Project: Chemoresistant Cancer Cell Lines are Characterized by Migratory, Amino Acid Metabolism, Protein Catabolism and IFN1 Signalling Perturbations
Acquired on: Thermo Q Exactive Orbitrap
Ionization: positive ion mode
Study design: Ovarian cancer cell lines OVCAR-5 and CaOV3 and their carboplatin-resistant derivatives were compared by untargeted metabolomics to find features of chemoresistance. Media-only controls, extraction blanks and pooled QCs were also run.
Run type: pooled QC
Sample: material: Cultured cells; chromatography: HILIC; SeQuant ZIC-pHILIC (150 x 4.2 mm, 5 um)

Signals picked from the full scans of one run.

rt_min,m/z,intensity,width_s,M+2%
5.03,145.9793,5.1e6,104,-
5.05,697.5231,8.3e5,15,-
5.06,234.0770,4.1e6,85,-
5.06,145.0011,3.7e6,6,-
5.06,146.9997,1.6e6,6,-
5.06,380.1639,1.2e6,35,-
5.08,87.3999,1.0e6,35,-
5.09,215.0354,1.6e6,55,-
5.12,246.8762,8.3e5,23,-
5.15,181.1053,1.5e6,11,-
5.17,145.0052,2.7e6,7,-
5.17,147.0038,1.2e6,5,-
5.17,91.0542,9.3e5,11,-
5.18,144.9620,3.8e6,23,-
5.18,145.0292,1.8e6,46,-
5.18,146.9600,1.6e6,20,-
5.18,210.8989,1.4e6,55,-
5.20,146.9851,4.1e6,22,-
5.20,112.0870,2.5e6,91,-
5.20,235.9377,8.2e5,6,-
5.21,146.9925,2.3e6,100,-
5.21,136.0757,1.5e6,50,-
5.21,255.9885,9.2e5,18,-
5.23,436.2341,1.1e6,46,-
5.24,104.0707,1.6e6,58,-
5.26,146.9682,2.0e6,77,-
5.26,138.0662,1.0e6,60,-
5.27,300.2896,2.0e6,47,-
5.27,295.0173,1.0e6,25,-
5.27,233.8906,8.1e5,26,-
5.29,145.0018,4.4e6,12,-
5.29,146.9999,2.0e6,7,-
5.30,146.9962,1.5e6,62,-
5.32,180.0657,4.3e6,22,-
5.32,123.9645,3.0e6,87,-
5.33,147.9775,2.4e6,101,-
5.33,91.0542,9.9e5,5,-
5.33,168.1229,8.8e5,58,-
5.33,114.0947,8.0e5,36,-
5.35,176.0377,1.8e6,46,-
5.35,774.6360,9.4e5,12,-
5.36,351.9565,8.7e5,25,-
5.38,151.0967,1.6e6,47,-
5.38,136.0620,8.4e5,15,-
5.39,132.1020,1.8e6,113,-
5.39,91.0541,9.0e5,5,-
5.39,182.0813,8.2e5,15,-
5.42,206.1390,8.6e5,24,-
5.42,147.0279,8.4e5,32,-
5.44,643.6059,8.1e5,15,-
5.45,144.9665,3.8e6,7,-
5.47,144.9596,2.2e6,12,-
5.49,242.7924,1.0e6,22,-
5.50,642.6024,1.3e6,18,-
5.52,196.8841,2.0e6,115,-
5.53,151.8616,8.1e5,85,-
5.58,720.5875,9.2e5,27,-
5.59,355.1121,1.9e6,35,-
5.59,522.3561,8.7e5,40,-
5.64,391.0725,1.0e6,39,-
5.65,184.0607,8.2e5,21,-
5.68,190.0529,1.1e6,8,-
5.71,229.1819,8.2e5,11,-
5.73,148.0428,3.8e6,49,-
5.73,299.1000,1.7e6,18,-
5.73,145.0264,1.6e6,21,-
5.74,136.0619,7.9e5,15,-
5.76,235.8884,8.0e5,17,-
5.77,211.1077,2.1e6,52,-
5.80,145.0304,1.3e6,48,-
5.85,145.0046,3.9e6,7,-
5.85,146.9610,1.9e6,20,-
5.85,147.0030,1.8e6,11,-
5.86,376.1015,1.2e6,38,-
5.88,146.9850,3.9e6,12,-
5.88,144.9387,1.4e6,16,-
5.88,192.1385,9.5e5,77,-
5.89,333.8113,1.1e6,35,-
5.91,246.8762,1.1e6,25,-
5.91,748.6119,8.7e5,9,-
5.92,242.8805,1.9e6,25,-
5.92,242.7920,8.3e5,39,-
5.94,144.9614,3.0e6,21,-
5.94,513.6747,8.4e5,28,-
5.96,283.8178,5.4e6,134,-
5.96,144.9587,1.9e6,25,-
5.96,422.7441,1.3e6,28,-
5.99,144.9632,2.8e6,7,-
5.99,145.0061,2.2e6,5,-
5.99,144.9350,1.5e6,46,-
6.00,146.9994,1.6e6,15,-
6.00,424.7415,8.8e5,29,-
6.02,327.8470,3.0e6,125,-
6.02,244.8786,2.3e6,26,-
6.09,238.9148,1.6e6,93,-
6.11,281.8196,3.9e6,127,-
6.12,146.9584,9.9e5,7,-
6.15,276.1956,1.8e6,70,-
6.17,146.9642,8.9e5,22,-
6.20,374.7486,1.6e6,78,-
